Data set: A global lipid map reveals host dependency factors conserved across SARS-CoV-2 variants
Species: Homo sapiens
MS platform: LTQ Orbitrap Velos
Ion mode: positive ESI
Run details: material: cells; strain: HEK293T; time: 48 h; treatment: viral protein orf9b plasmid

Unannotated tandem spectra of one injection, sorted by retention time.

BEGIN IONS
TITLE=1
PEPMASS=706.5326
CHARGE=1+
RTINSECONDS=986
184.0317 999
185.0368 320
186.0265 130
END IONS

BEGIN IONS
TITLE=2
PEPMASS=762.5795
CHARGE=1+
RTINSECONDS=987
184.1044 249
522.3477 143
563.5722 999
575.5811 74
576.7227 73
577.6102 510
621.5491 703
703.4011 103
704.5446 783
744.6570 153
END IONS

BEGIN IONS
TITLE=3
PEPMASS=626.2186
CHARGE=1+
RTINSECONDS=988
95.0863 155
97.1012 66
100.0070 92
223.0645 441
281.0535 102
285.0127 254
299.0634 320
341.3075 114
355.0710 999
359.0319 316
END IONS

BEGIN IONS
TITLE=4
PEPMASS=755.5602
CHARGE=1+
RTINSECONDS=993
120.9674 24
184.0743 999
185.0778 162
207.0556 26
221.1054 24
222.0149 177
225.2225 21
272.2989 20
347.2520 22
570.5498 275
END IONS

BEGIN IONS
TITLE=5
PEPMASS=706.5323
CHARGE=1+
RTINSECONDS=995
184.0746 999
185.0782 264
186.0789 122
END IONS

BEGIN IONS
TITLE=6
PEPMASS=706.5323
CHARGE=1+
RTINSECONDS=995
184.0259 999
185.0446 306
186.0194 134
END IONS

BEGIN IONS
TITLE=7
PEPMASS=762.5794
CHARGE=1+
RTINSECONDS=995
98.0835 29
184.0744 999
337.2776 64
370.0786 30
373.1685 30
579.4910 144
621.4990 81
697.8401 32
703.4855 61
719.4398 41
END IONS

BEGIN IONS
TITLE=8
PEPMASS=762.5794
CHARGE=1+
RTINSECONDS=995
184.0414 153
563.5756 363
576.8929 69
577.6453 315
621.5315 999
702.7082 67
703.5473 314
704.5837 218
744.4110 103
762.5762 76
END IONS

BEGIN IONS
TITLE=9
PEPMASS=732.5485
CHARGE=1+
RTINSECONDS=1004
184.0014 999
185.0277 248
186.0229 100
END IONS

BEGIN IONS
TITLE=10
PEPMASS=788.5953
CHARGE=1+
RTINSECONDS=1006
98.9775 41
184.0743 999
185.0773 107
247.8957 37
446.7003 62
459.1451 38
464.2048 40
502.9403 39
577.5241 124
641.7717 38
END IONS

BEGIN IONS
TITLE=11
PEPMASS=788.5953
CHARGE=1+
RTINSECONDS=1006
184.1400 100
577.4841 272
589.3840 131
602.5868 38
603.6341 282
647.5990 205
728.7142 43
729.5690 99
730.4880 999
770.6210 70
END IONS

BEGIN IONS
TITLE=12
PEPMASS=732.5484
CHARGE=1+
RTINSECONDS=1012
184.0289 999
185.0250 292
186.0225 114
END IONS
